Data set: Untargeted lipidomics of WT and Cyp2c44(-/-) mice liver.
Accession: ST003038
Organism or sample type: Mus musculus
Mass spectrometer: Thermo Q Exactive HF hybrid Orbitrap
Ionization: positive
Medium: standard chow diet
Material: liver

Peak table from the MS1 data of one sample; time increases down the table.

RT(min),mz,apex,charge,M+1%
6.88,346.2224,1.0e6,-,-
6.89,672.4259,1.2e6,-,-
6.89,488.3942,9.4e5,-,-
6.91,870.5512,7.3e6,1,54
6.91,728.4870,3.0e6,-,-
6.91,860.5419,2.9e6,-,-
6.91,423.3832,2.4e6,1,28
6.91,451.3029,1.1e6,-,-
6.92,446.3475,2.1e6,-,-
6.92,508.4343,9.6e5,-,-
6.94,472.3629,7.4e6,1,33
6.94,328.3211,4.6e6,-,-
6.94,778.5034,2.3e6,1,47
6.94,500.4668,1.2e6,1,40
6.96,284.2948,9.3e6,-,-
6.96,463.4142,3.5e6,1,32
6.96,527.4853,9.4e5,-,-
6.97,465.4298,5.3e6,1,34
6.97,529.3433,3.4e6,-,-
6.97,496.4356,2.8e6,1,36
6.97,636.4237,1.0e6,-,-
6.99,440.3190,1.4e6,-,-
7.00,407.3153,7.1e6,1,28
7.00,591.4617,4.5e6,1,41
7.00,855.6345,3.7e6,-,-
7.00,500.4304,3.3e6,1,39
7.00,828.5056,2.9e6,1,46
7.00,666.4711,2.5e6,-,-
7.00,424.4262,1.0e6,-,-
7.02,415.3414,2.9e6,-,-
7.02,484.3626,2.7e6,-,-
7.02,474.3430,1.9e6,-,-
7.02,740.4894,1.6e6,1,46
7.02,607.4546,1.2e6,-,-
7.02,519.4383,1.0e6,-,-
7.02,479.4452,9.2e5,-,-
7.03,846.5514,9.6e6,1,50
7.03,468.3676,5.9e6,1,33
7.03,924.5954,4.1e6,1,66
7.03,686.4412,3.5e6,1,36
7.03,445.2919,3.2e6,-,-
7.03,423.3085,2.9e6,1,33
7.03,775.5327,2.9e6,-,-
7.03,822.5282,2.8e6,1,55
7.03,728.4855,2.7e6,1,45
7.03,452.3496,2.6e6,-,-
7.03,868.5333,2.6e6,1,48
7.03,502.4100,2.5e6,1,34
7.03,517.4218,2.5e6,1,41
7.03,890.5816,2.4e6,1,50
7.03,886.5544,2.4e6,1,57
7.03,339.2873,2.3e6,-,-
7.03,930.5713,2.2e6,1,49
7.03,802.4997,2.1e6,1,40
7.03,834.5286,2.1e6,1,51
7.03,794.5338,2.0e6,-,-
7.03,650.4402,1.9e6,-,-
7.03,844.5466,1.8e6,-,-
7.03,473.3234,1.7e6,-,-
7.03,465.3187,1.5e6,-,-
7.03,435.3455,1.5e6,-,-
7.03,487.4115,1.3e6,-,-
7.03,561.4491,1.3e6,-,-
7.03,546.3520,1.3e6,-,-
7.03,497.4560,1.3e6,-,-
7.03,493.4242,1.2e6,-,-
7.03,516.4611,1.1e6,-,-
7.03,888.5214,1.1e6,-,-
7.03,928.5538,1.0e6,-,-
7.03,514.4836,9.4e5,-,-
7.04,780.5192,8.9e6,-,-
7.04,864.5760,7.8e6,1,55
7.04,590.3582,7.7e6,1,31
7.04,706.5023,7.5e6,1,44
7.04,872.5646,7.3e6,1,50
7.04,828.5420,7.1e6,1,52
7.04,512.4664,5.2e6,1,32
7.04,495.4402,3.8e6,-,-
7.04,600.3996,3.5e6,1,38
7.04,418.3526,2.5e6,-,-
7.04,864.5259,2.4e6,1,51
7.04,383.3148,1.6e6,-,-
7.04,512.3946,1.5e6,-,-
7.04,524.4069,1.4e6,-,-
7.04,856.5321,1.4e6,1,63
7.04,698.4846,1.4e6,-,-
7.04,417.3355,1.3e6,-,-
7.04,500.3955,1.3e6,-,-
7.05,804.5134,2.9e6,1,53
7.06,754.5034,5.7e6,1,41
7.06,409.2923,4.6e6,-,-
7.08,902.5405,6.3e6,1,57
7.08,442.4248,4.7e6,1,32
7.08,781.5226,4.4e6,-,-
7.08,800.5753,3.9e6,-,-
7.08,490.4019,3.6e6,1,39
7.08,365.3026,3.2e6,-,-
7.08,794.4976,3.2e6,1,44
7.08,528.4252,2.4e6,1,40
7.08,404.3365,1.8e6,-,-
